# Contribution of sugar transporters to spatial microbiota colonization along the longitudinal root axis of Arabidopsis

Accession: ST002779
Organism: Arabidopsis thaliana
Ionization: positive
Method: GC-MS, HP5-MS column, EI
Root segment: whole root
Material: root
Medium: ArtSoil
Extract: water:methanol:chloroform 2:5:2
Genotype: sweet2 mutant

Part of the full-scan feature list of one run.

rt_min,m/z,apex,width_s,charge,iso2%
13.25,202.1,1.5e4,2,-,-
13.25,146.1,1.2e4,2,-,-
13.25,221.0,1.2e4,2,1,17
13.25,115.1,1.1e4,2,-,-
13.25,330.1,1.0e4,1,-,-
13.25,260.1,1.0e4,2,1,21
13.25,116.0,1.0e4,2,-,-
13.25,112.0,9.6e3,2,-,-
13.25,305.1,9.1e3,2,-,-
13.25,154.1,6.8e3,2,-,-
13.25,246.1,6.3e3,2,-,-
13.25,140.0,6.3e3,2,-,-
13.25,84.0,6.2e3,2,-,-
13.25,171.0,6.2e3,3,-,-
13.25,231.1,5.6e3,2,-,-
13.25,159.0,5.2e3,2,-,-
13.25,142.0,4.9e3,2,-,-
13.25,143.0,4.9e3,3,-,-
13.25,173.0,4.8e3,2,-,-
13.25,102.0,4.6e3,2,-,-
13.25,256.1,3.9e3,2,-,-
13.25,153.0,3.3e3,2,-,-
13.25,86.0,3.1e3,3,-,-
13.25,248.1,3.0e3,2,-,-
13.25,70.0,2.7e3,4,-,-
13.25,239.0,2.7e3,2,-,-
13.25,247.1,2.6e3,2,-,-
13.25,240.0,2.6e3,2,-,-
13.25,232.0,2.5e3,3,-,-
13.26,219.1,2.5e4,2,1,-
13.26,191.1,2.5e4,2,1,10
13.26,329.1,2.5e4,1,-,-
13.26,100.0,1.9e4,2,-,-
13.26,301.1,1.9e4,2,1,20
13.26,419.2,1.9e4,2,1,22
13.26,113.0,1.8e4,2,-,-
13.26,243.1,1.8e4,2,-,-
13.26,172.1,1.4e4,2,-,-
13.26,434.2,1.3e4,2,1,25
13.26,72.1,1.3e4,2,-,-
13.26,346.2,1.2e4,2,-,-
13.26,214.1,1.2e4,2,-,-
13.26,132.0,1.2e4,2,-,-
13.26,158.0,1.1e4,2,-,-
13.26,245.1,1.1e4,2,-,-
13.26,101.0,1.1e4,2,-,-
13.26,291.1,1.1e4,2,-,-
13.26,255.1,1.1e4,2,-,-
13.26,114.0,1.0e4,2,-,-
13.26,288.1,9.1e3,1,1,16
13.26,244.1,9.0e3,2,-,-
13.26,212.1,8.6e3,1,-,-
13.26,306.1,8.2e3,2,-,-
13.26,347.1,7.4e3,2,1,-
13.26,201.1,6.3e3,2,-,-
13.26,215.1,6.3e3,2,-,-
13.26,331.1,5.8e3,2,-,-
13.26,145.0,5.2e3,2,-,-
13.26,175.0,5.1e3,3,-,-
13.26,187.0,4.9e3,2,-,-
13.26,226.1,4.6e3,2,-,-
13.26,257.1,4.5e3,2,-,-
13.26,135.0,4.3e3,2,-,-
13.26,213.0,4.2e3,2,-,-
13.26,161.0,4.2e3,2,-,-
13.26,292.1,3.8e3,2,-,-
13.26,144.0,3.7e3,2,-,-
13.26,271.2,3.4e3,2,-,-
13.26,163.0,3.3e3,2,1,26
13.26,151.0,3.2e3,2,-,-
13.26,141.0,3.0e3,2,-,-
13.26,170.1,3.0e3,2,-,-
13.26,98.0,2.9e3,2,-,-
13.26,61.0,2.9e3,2,-,-
13.26,276.1,2.9e3,2,-,-
13.26,85.0,2.8e3,2,-,-
13.26,177.0,2.7e3,2,-,-
13.26,83.0,2.5e3,2,-,-
13.26,277.1,1.9e4,2,-,-
13.26,130.1,1.8e4,2,-,-
13.26,332.1,1.7e4,2,1,17
13.26,278.1,6.2e3,2,-,-
13.26,422.2,5.5e3,2,1,22
13.26,160.0,4.5e3,3,-,-
13.26,279.1,3.5e3,2,1,-
13.26,89.0,4.1e3,3,-,-
13.27,186.0,1.1e4,3,-,-
13.28,174.1,1.3e4,3,-,-
13.28,349.1,2.6e3,3,1,16
13.34,303.1,2.6e3,2,-,-
13.37,271.2,2.8e3,2,1,-
13.38,295.1,8.1e3,2,1,16
13.41,189.0,3.6e3,3,-,-
13.41,333.1,2.8e3,2,-,-
13.42,205.1,1.4e4,2,1,-
13.42,217.1,1.1e4,3,1,-
13.42,394.2,4.3e3,2,-,-
13.42,319.1,2.7e3,2,-,-
13.43,117.1,2.2e4,2,1,9
13.43,161.1,4.9e3,2,1,-
13.43,116.0,1.1e4,2,-,-
13.48,350.1,2.9e3,3,-,-
13.49,259.1,1.1e4,2,1,16
13.51,99.0,8.4e3,2,-,-
13.51,214.1,4.3e3,2,-,-
13.51,198.0,4.0e3,2,-,-
13.51,226.0,3.4e3,2,-,-
13.51,341.1,1.8e4,2,1,17
13.51,242.0,3.8e3,2,-,-
13.51,185.0,3.1e3,2,-,-
13.52,221.1,1.2e4,5,-,-
13.52,307.1,2.4e4,2,1,14
13.52,189.1,2.1e4,3,-,-
13.52,305.1,1.0e4,2,-,-
13.52,393.2,9.1e3,2,-,-
13.52,277.1,6.5e3,2,1,22
13.52,511.3,6.4e3,2,1,27
13.52,421.1,4.4e3,2,1,-
13.52,319.1,2.4e4,2,1,16
13.52,117.0,2.3e4,5,-,-
13.52,306.1,6.1e3,2,-,-
13.52,322.1,5.8e3,2,-,-
13.52,379.1,3.1e3,2,1,26
13.53,315.1,1.7e4,1,1,-
13.53,225.0,3.5e3,2,-,-
13.53,445.2,1.3e4,2,1,23
13.53,370.1,1.2e4,1,1,15
13.53,256.0,7.5e3,2,-,-
13.53,387.2,7.0e3,1,1,-
13.53,241.0,5.0e3,4,-,-
13.53,328.1,5.0e3,2,-,-
13.53,373.1,4.6e3,2,1,20
13.53,314.1,3.8e3,2,-,-
13.53,389.1,3.6e3,1,1,23
13.53,285.0,3.4e3,2,1,-
13.54,211.0,1.1e4,3,-,-
13.55,212.0,3.7e3,3,-,-
13.55,304.1,3.1e3,2,-,-
13.56,244.1,2.1e4,2,-,-
13.56,72.1,2.0e4,3,-,-
13.56,146.1,1.8e4,2,-,-
13.56,83.1,1.5e4,2,-,-
13.56,140.0,1.5e4,2,-,-
13.56,101.0,1.4e4,5,-,-
13.56,344.2,1.4e4,2,-,-
13.56,112.0,1.2e4,2,-,-
13.56,84.0,1.2e4,2,-,-
13.56,144.1,1.2e4,2,-,-
13.56,102.0,8.3e3,3,-,-
13.56,86.0,7.7e3,2,-,-
13.56,202.1,7.1e3,2,-,-
13.56,183.1,6.9e3,2,-,-
13.56,214.1,5.7e3,2,-,-
13.56,85.0,5.5e3,3,-,-
13.56,213.0,5.5e3,3,-,-
13.56,70.0,5.4e3,3,-,-
13.56,119.0,4.8e3,5,-,-
13.56,118.0,4.5e3,4,-,-
13.56,161.0,2.8e3,4,-,-
13.56,201.0,2.6e3,3,-,-
13.56,91.0,2.6e3,3,-,-
13.56,216.1,2.4e4,2,-,-
13.56,272.1,1.9e4,2,-,-
13.56,228.1,1.9e4,2,-,-
13.56,258.1,1.6e4,2,-,-
13.56,172.0,1.3e4,2,-,-
13.56,113.0,1.3e4,3,-,-
13.56,173.1,1.2e4,3,-,-
13.56,291.1,1.1e4,3,-,-
13.56,174.1,8.7e3,3,-,-
13.56,61.0,7.6e3,3,-,-
13.56,98.0,6.6e3,2,-,-
13.56,200.0,6.2e3,2,-,-
13.56,167.0,6.1e3,2,-,-
13.56,141.0,6.1e3,3,-,-
13.56,190.1,5.5e3,5,-,-
13.56,153.0,4.8e3,3,-,-
13.56,162.1,4.1e3,2,-,-
13.56,160.0,4.0e3,2,-,-
13.56,87.0,3.9e3,4,-,-
13.56,329.1,3.9e3,3,-,-
13.56,90.0,3.8e3,3,-,-
13.56,71.0,3.1e3,3,-,-
13.56,240.0,3.1e3,2,-,-
13.56,110.0,2.8e3,4,-,-
13.56,168.0,2.7e3,2,-,-
13.56,82.0,2.6e3,3,-,-
13.56,176.0,2.5e3,3,-,-
13.56,231.1,1.4e4,3,-,-
13.56,135.0,5.5e3,4,-,-
13.56,222.0,3.3e3,5,-,-
13.56,239.0,3.1e3,3,-,-
13.57,89.0,4.5e3,5,-,-
13.57,151.0,3.3e3,3,-,-
13.57,143.0,1.2e4,2,-,-
13.57,345.1,8.2e3,3,-,-
13.57,163.0,7.5e3,2,1,-
13.57,318.1,6.5e3,2,-,-
13.57,215.1,5.5e3,3,-,-
13.57,175.0,3.8e3,3,-,-
